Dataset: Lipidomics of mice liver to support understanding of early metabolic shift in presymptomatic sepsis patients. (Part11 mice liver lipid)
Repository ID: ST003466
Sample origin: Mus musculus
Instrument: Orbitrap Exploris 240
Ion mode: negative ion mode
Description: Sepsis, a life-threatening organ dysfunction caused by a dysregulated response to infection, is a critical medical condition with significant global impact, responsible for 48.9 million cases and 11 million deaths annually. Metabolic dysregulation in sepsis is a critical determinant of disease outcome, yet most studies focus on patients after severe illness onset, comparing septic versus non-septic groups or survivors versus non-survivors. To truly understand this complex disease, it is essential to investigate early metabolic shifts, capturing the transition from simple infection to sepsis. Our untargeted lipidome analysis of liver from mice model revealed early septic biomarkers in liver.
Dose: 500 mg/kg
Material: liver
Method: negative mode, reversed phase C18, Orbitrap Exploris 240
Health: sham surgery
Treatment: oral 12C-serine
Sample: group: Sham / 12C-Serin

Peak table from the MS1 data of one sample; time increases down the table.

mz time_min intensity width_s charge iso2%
704.814 20.97 1.5e5 100 - -
204.940 20.97 1.4e5 114 - -
571.868 20.97 1.4e5 28 - -
526.854 20.97 1.3e5 100 - -
840.788 20.97 1.1e5 11 - -
689.847 20.97 9.0e4 9 - -
774.800 20.97 7.9e4 18 - -
697.815 20.97 6.7e4 11 - -
229.921 20.97 6.0e4 4 - -
611.861 20.97 5.5e4 56 - -
605.888 20.99 2.2e5 95 - -
809.846 20.99 1.9e5 7 - -
594.843 20.99 1.7e5 11 - -
772.802 20.99 1.3e5 17 - -
784.830 20.99 1.2e5 7 - -
624.861 20.99 1.1e5 5 - -
639.856 20.99 1.1e5 11 - -
908.775 20.99 1.1e5 10 - -
379.931 20.99 1.1e5 7 - -
556.874 20.99 9.3e4 6 - -
732.815 20.99 9.1e4 6 - -
842.786 20.99 8.8e4 3 - -
420.899 20.99 8.4e4 3 - -
867.806 20.99 8.1e4 9 - -
475.886 20.99 7.5e4 69 - -
665.843 20.99 7.0e4 12 - -
393.894 20.99 6.9e4 87 - -
543.874 20.99 6.8e4 9 - -
722.786 20.99 5.4e4 11 - -
910.774 20.99 5.3e4 5 - -
735.843 20.99 4.7e4 17 - -
469.913 21.00 2.4e5 127 - -
918.806 21.00 2.3e5 5 - -
716.842 21.00 1.6e5 7 - -
507.876 21.00 1.5e5 9 - -
488.887 21.00 9.8e4 5 - -
284.925 21.00 9.3e4 7 - -
664.827 21.00 9.2e4 7 - -
964.800 21.00 8.3e4 5 - -
217.866 21.00 8.2e4 5 - -
376.952 21.00 7.2e4 20 - -
216.937 21.00 7.2e4 3 - -
227.495 21.00 6.2e4 13 - -
528.852 21.00 6.0e4 22 - -
439.888 21.01 2.3e5 8 - -
779.824 21.01 1.7e5 5 - -
711.837 21.01 1.6e5 6 - -
741.860 21.01 1.6e5 9 - -
980.775 21.01 1.6e5 5 - -
776.816 21.01 1.5e5 9 - -
986.794 21.01 1.4e5 5 - -
575.863 21.01 1.4e5 8 - -
974.828 21.01 1.4e5 5 - -
1122.769 21.01 1.3e5 3 - -
352.912 21.01 1.3e5 9 - -
757.834 21.01 1.2e5 5 - -
1132.797 21.01 1.2e5 4 - -
760.837 21.01 1.2e5 6 - -
692.849 21.01 1.1e5 7 - -
707.844 21.01 1.1e5 9 - -
936.779 21.01 9.3e4 5 - -
710.826 21.01 6.2e4 5 - -
800.804 21.01 6.0e4 12 - -
841.794 21.01 5.3e4 6 - -
557.833 21.01 4.8e4 9 - -
778.813 21.01 4.8e4 20 - -
400.909 21.02 2.6e5 5 - -
730.822 21.02 2.5e5 10 - -
802.816 21.02 2.4e5 7 1 -
1012.796 21.02 2.4e5 5 1 -
990.804 21.02 2.3e5 5 - -
798.809 21.02 2.3e5 9 - -
225.897 21.02 2.2e5 7 - -
643.850 21.02 2.0e5 6 - -
906.839 21.02 1.9e5 5 - -
1148.771 21.02 1.8e5 3 - -
847.811 21.02 1.8e5 5 1 -
900.823 21.02 1.7e5 4 - -
1054.780 21.02 1.6e5 5 - -
824.809 21.02 1.6e5 6 1 -
1064.810 21.02 1.5e5 5 - -
988.795 21.02 1.4e5 6 - -
1029.779 21.02 1.3e5 5 - -
1138.747 21.02 1.2e5 5 - -
920.804 21.02 1.2e5 5 - -
960.784 21.02 1.2e5 6 - -
896.809 21.02 1.1e5 5 - -
832.835 21.02 1.1e5 6 - -
1116.752 21.02 1.1e5 5 - -
606.871 21.02 9.8e4 3 - -
915.801 21.02 8.3e4 5 - -
651.871 21.02 8.0e4 9 - -
773.807 21.02 7.9e4 9 - -
775.832 21.02 7.6e4 6 - -
408.933 21.02 7.5e4 9 - -
233.931 21.02 7.1e4 11 - -
347.003 21.02 6.7e4 11 - -
846.802 21.02 6.6e4 5 - -
734.829 21.03 2.6e5 6 - -
1080.786 21.03 2.1e5 3 - -
332.922 21.03 2.1e5 6 - -
870.803 21.03 1.8e5 5 1 34
892.797 21.03 1.6e5 4 1 -
1126.778 21.03 1.6e5 4 - -
203.074 21.03 1.5e5 7 - -
688.832 21.03 1.4e5 5 - -
201.071 21.03 1.3e5 7 - -
402.885 21.03 1.3e5 5 - -
640.842 21.03 1.2e5 9 - -
828.824 21.03 1.1e5 5 1 -
1048.769 21.03 1.1e5 4 - -
810.838 21.03 1.1e5 3 - -
983.784 21.03 8.6e4 5 1 -
680.882 21.03 8.6e4 4 - -
552.858 21.03 8.6e4 7 - -
914.790 21.03 8.0e4 7 - -
818.790 21.03 7.9e4 5 - -
659.825 21.03 7.4e4 9 - -
982.774 21.03 5.6e4 8 - -
862.772 21.03 5.3e4 9 - -
866.797 21.04 2.6e5 7 - -
934.785 21.04 2.3e5 7 1 -
598.854 21.04 1.8e5 7 - -
996.759 21.04 1.7e5 6 - -
1058.791 21.04 1.7e5 5 - -
1002.772 21.04 1.7e5 7 1 -
950.763 21.04 1.4e5 4 1 -
756.821 21.04 1.4e5 5 - -
814.787 21.04 1.4e5 4 - -
1070.761 21.04 1.4e5 6 - -
938.791 21.04 1.3e5 5 - -
882.775 21.04 1.2e5 7 - -
620.846 21.04 1.1e5 5 - -
916.799 21.04 1.0e5 9 - -
396.891 21.04 1.0e5 8 - -
1194.764 21.04 9.9e4 4 - -
264.934 21.04 9.8e4 6 - -
1012.735 21.04 9.4e4 5 - -
538.884 21.04 5.9e4 8 - -
532.865 21.04 4.7e4 7 - -
662.836 21.05 2.4e5 11 - -
458.880 21.05 2.2e5 7 - -
594.855 21.05 2.2e5 5 - -
666.841 21.05 2.1e5 7 - -
708.829 21.05 1.6e5 7 - -
628.873 21.05 1.6e5 9 - -
844.803 21.05 1.4e5 8 - -
530.867 21.05 1.3e5 9 - -
696.860 21.05 1.3e5 9 - -
1086.739 21.05 1.2e5 3 - -
746.801 21.05 1.2e5 7 - -
912.790 21.05 1.2e5 9 - -
712.837 21.05 1.1e5 15 - -
1006.779 21.05 1.0e5 7 - -
1210.739 21.05 9.6e4 4 - -
924.756 21.05 8.4e4 10 - -
976.765 21.05 8.4e4 10 - -
906.781 21.05 5.9e4 9 - -
1019.758 21.05 5.2e4 4 - -
390.892 21.06 2.2e5 8 - -
928.773 21.06 1.6e5 6 - -
780.824 21.06 1.2e5 7 - -
488.828 21.06 1.1e5 9 - -
1154.722 21.06 9.6e4 5 - -
678.815 21.06 9.4e4 7 - -
944.748 21.06 8.5e4 8 - -
205.988 21.06 6.9e4 13 - -
954.768 21.06 6.6e4 4 - -
777.822 21.06 5.3e4 6 - -
860.784 21.07 1.3e5 5 - -
560.886 21.07 1.2e5 15 - -
474.853 21.07 7.6e4 4 - -
1080.722 21.07 7.0e4 3 - -
830.766 21.07 6.7e4 3 - -
464.835 21.07 4.9e4 7 - -
724.811 21.08 1.4e5 7 1 -
644.850 21.08 1.4e5 19 - -
792.795 21.08 1.3e5 11 - -
610.827 21.08 1.1e5 7 - -
556.816 21.08 9.2e4 7 - -
624.804 21.08 7.8e4 5 - -
932.772 21.08 7.0e4 4 - -
368.897 21.08 6.4e4 7 - -
462.879 21.08 6.0e4 9 - -
600.854 21.08 5.7e4 8 - -
672.799 21.08 5.6e4 9 - -
526.868 21.09 2.0e5 6 - -
656.825 21.09 1.4e5 9 - -
520.850 21.09 1.3e5 10 - -
492.898 21.09 1.2e5 18 - -
572.855 21.09 1.2e5 12 - -
702.816 21.09 7.4e4 10 - -
838.790 21.09 7.1e4 6 - -
740.785 21.09 7.0e4 7 - -
808.773 21.09 6.8e4 5 - -
974.763 21.09 6.6e4 4 - -
864.788 21.09 6.2e4 7 - -
328.861 21.09 6.0e4 7 - -
260.983 21.09 5.8e4 10 - -
940.740 21.09 5.7e4 5 - -
